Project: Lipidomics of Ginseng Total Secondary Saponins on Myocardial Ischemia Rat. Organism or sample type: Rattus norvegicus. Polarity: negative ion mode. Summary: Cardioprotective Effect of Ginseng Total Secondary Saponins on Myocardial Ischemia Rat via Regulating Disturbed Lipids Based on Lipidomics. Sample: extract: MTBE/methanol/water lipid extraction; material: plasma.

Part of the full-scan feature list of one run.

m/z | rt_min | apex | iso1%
844.564 | 20.39 | 1.7e3 | -
790.582 | 20.41 | 1.7e3 | -
855.583 | 20.43 | 2.2e3 | -
941.640 | 20.45 | 2.5e3 | -
859.694 | 20.52 | 2.1e3 | -
717.478 | 20.52 | 1.8e3 | -
852.578 | 20.54 | 1.9e3 | -
951.680 | 20.56 | 1.4e3 | -
836.567 | 20.63 | 1.4e3 | -
601.395 | 20.65 | 1.8e3 | -
610.420 | 20.69 | 1.9e3 | -
851.565 | 20.72 | 2.1e3 | -
418.294 | 20.76 | 1.3e3 | -
713.458 | 20.76 | 1.3e3 | -
713.493 | 20.76 | 7.0e2 | -
790.582 | 20.80 | 1.7e3 | -
860.697 | 20.80 | 1.5e3 | -
941.640 | 20.83 | 2.4e3 | -
836.566 | 20.83 | 1.2e3 | -
858.680 | 20.85 | 1.8e3 | -
894.550 | 20.87 | 2.7e3 | -
878.594 | 20.87 | 2.2e3 | -
740.475 | 20.89 | 1.5e3 | -
886.555 | 20.91 | 1.4e3 | -
791.491 | 20.92 | 2.1e3 | -
844.566 | 20.98 | 1.2e3 | -
855.581 | 21.00 | 2.0e3 | -
826.534 | 21.00 | 9.3e2 | -
717.479 | 21.01 | 1.7e3 | -
852.578 | 21.05 | 2.1e3 | -
805.411 | 21.09 | 1.9e3 | -
610.419 | 21.09 | 1.4e3 | -
790.582 | 21.12 | 2.1e3 | -
804.579 | 21.18 | 1.6e3 | -
714.461 | 21.18 | 1.0e3 | -
885.552 | 21.21 | 2.2e3 | -
829.578 | 21.25 | 1.1e3 | -
858.681 | 21.34 | 1.3e3 | -
966.664 | 21.38 | 1.3e3 | -
951.682 | 21.40 | 1.3e3 | -
805.410 | 21.42 | 1.9e3 | -
830.563 | 21.42 | 1.9e3 | -
713.457 | 21.47 | 1.4e3 | -
804.577 | 21.49 | 1.9e3 | -
418.293 | 21.51 | 1.1e3 | -
855.598 | 21.54 | 4.5e3 | -
850.563 | 21.54 | 3.1e3 | -
941.641 | 21.54 | 2.3e3 | -
413.279 | 21.54 | 1.9e3 | -
610.419 | 21.60 | 2.4e3 | -
844.565 | 21.63 | 1.4e3 | -
860.695 | 21.65 | 1.4e3 | -
678.502 | 21.67 | 1.4e3 | -
804.578 | 21.73 | 1.9e3 | -
855.582 | 21.76 | 1.4e3 | -
418.294 | 21.78 | 1.4e3 | -
836.567 | 21.89 | 1.2e3 | -
791.491 | 21.91 | 2.1e3 | -
830.563 | 21.94 | 2.0e3 | -
852.580 | 21.96 | 9.9e2 | -
826.532 | 21.98 | 9.6e2 | -
740.476 | 22.00 | 1.2e3 | -
736.481 | 22.05 | 1.6e3 | -
951.679 | 22.05 | 1.3e3 | -
836.568 | 22.14 | 1.4e3 | -
852.579 | 22.18 | 1.7e3 | -
678.502 | 22.20 | 1.7e3 | -
413.279 | 22.25 | 1.7e3 | -
855.582 | 22.27 | 1.8e3 | -
828.582 | 22.29 | 1.1e3 | -
740.475 | 22.31 | 8.9e2 | -
830.563 | 22.34 | 1.4e3 | -
859.693 | 22.36 | 2.0e3 | -
418.294 | 22.40 | 1.2e3 | -
790.582 | 22.55 | 2.2e3 | -
894.548 | 22.56 | 1.9e3 | -
610.419 | 22.60 | 2.0e3 | -
713.457 | 22.67 | 2.1e3 | -
736.481 | 22.69 | 2.0e3 | -
678.501 | 22.73 | 1.3e3 | -
805.411 | 22.76 | 2.1e3 | -
941.640 | 22.76 | 2.0e3 | -
804.579 | 22.76 | 1.9e3 | -
713.454 | 22.80 | 1.1e3 | -
747.566 | 22.82 | 1.5e3 | -
736.480 | 22.85 | 1.3e3 | -
857.677 | 22.89 | 2.1e3 | -
717.478 | 22.89 | 1.6e3 | -
790.583 | 23.04 | 1.8e3 | -
678.501 | 23.09 | 2.1e3 | -
894.549 | 23.15 | 2.0e3 | -
855.582 | 23.16 | 2.1e3 | -
941.640 | 23.18 | 1.6e3 | -
836.568 | 23.18 | 1.4e3 | -
857.677 | 23.24 | 2.1e3 | -
736.481 | 23.24 | 1.3e3 | -
610.420 | 23.27 | 2.0e3 | -
884.518 | 23.27 | 1.8e3 | -
804.578 | 23.31 | 2.0e3 | -
601.394 | 23.35 | 2.3e3 | -
747.566 | 23.38 | 1.7e3 | -
790.582 | 23.49 | 1.9e3 | -
736.481 | 23.53 | 1.4e3 | -
941.641 | 23.55 | 1.5e3 | -
413.279 | 23.64 | 1.2e3 | -
844.564 | 23.66 | 2.3e3 | -
717.479 | 23.67 | 2.7e3 | -
790.582 | 23.80 | 1.3e3 | -
